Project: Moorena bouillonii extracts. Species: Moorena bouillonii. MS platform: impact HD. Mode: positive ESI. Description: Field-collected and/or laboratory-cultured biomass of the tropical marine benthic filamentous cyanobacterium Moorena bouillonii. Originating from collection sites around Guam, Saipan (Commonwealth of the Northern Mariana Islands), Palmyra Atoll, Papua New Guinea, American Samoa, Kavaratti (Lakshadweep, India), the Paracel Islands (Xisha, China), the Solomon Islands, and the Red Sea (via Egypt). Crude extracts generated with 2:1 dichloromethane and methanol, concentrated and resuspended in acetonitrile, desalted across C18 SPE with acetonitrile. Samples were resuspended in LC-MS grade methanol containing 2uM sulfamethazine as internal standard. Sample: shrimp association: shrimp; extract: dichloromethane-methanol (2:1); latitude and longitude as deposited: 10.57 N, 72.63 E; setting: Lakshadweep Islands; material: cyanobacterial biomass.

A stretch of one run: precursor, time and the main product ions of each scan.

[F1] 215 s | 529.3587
m/z  int %
416.2712  100.0
529.3588  45.8
417.2748  24.7
418.2785  3.7
304.2136  2.4

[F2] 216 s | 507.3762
m/z  int %
113.0322  100.0
395.3197  55.3
282.2300  33.8
264.2182  26.1
344.2508  16.2
362.2600  13.2
396.3229  12.8
377.3087  11.3
114.0361  7.4
283.2329  7.0

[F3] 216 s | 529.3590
m/z  int %
416.2710  100.0
529.3580  50.2
417.2744  26.0
418.2748  4.4
304.2140  2.8

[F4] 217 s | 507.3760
m/z  int %
113.0322  100.0
395.3199  53.1
282.2301  41.4
264.2180  25.1
396.3224  16.6
362.2621  14.0
344.2506  13.9
377.3091  10.5
283.2334  8.0
114.0358  8.0

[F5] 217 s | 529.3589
m/z  int %
416.2712  100.0
529.3586  47.4
417.2751  29.1
304.2146  3.7
418.2772  3.4

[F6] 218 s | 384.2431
m/z  int %
384.2430  100.0
366.3087  21.4
144.0564  10.8
354.3063  6.7
170.0750  5.4
105.0414  5.2
367.3046  5.0
145.0576  4.6
331.2058  3.6

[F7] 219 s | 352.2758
m/z  int %
116.0436  100.0
98.0305  99.1
352.2758  76.3
83.0543  36.6
140.0829  29.1
111.0890  25.8
158.0946  24.6
107.0572  20.9
97.0726  18.8
123.0906  17.0

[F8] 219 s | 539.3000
m/z  int %
539.2991  100.0
507.2727  27.0
508.2785  13.2
435.2443  8.9
380.2099  8.2
436.2573  8.2
421.2339  6.4
434.2449  5.6
494.2619  4.0
509.2774  3.1

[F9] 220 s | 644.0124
m/z  int %
376.2021  100.0
262.1266  85.8
408.2297  78.1
503.3037  43.6
616.3930  39.8
535.3326  39.2
224.1480  28.8
380.1952  18.0
294.1580  16.1
253.0887  15.3

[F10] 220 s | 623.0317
m/z  int %
623.0317  100.0
540.0043  93.1
477.9851  37.1
558.0153  28.4
475.9895  21.4
224.1483  20.2
393.9641  19.6
455.9831  18.7
413.9709  12.9
415.9659  12.0

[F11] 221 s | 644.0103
m/z  int %
376.2018  100.0
408.2281  71.3
262.1278  70.5
616.3916  35.6
503.3092  28.5
535.3384  26.0
224.1472  18.4
644.0101  12.1
380.1965  11.6
253.0910  11.0

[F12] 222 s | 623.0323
m/z  int %
623.0314  100.0
540.0041  88.1
477.9856  32.8
558.0151  27.9
393.9641  19.9
475.9895  18.5
455.9826  18.2
415.9672  13.4
413.9708  12.3
541.0063  10.7
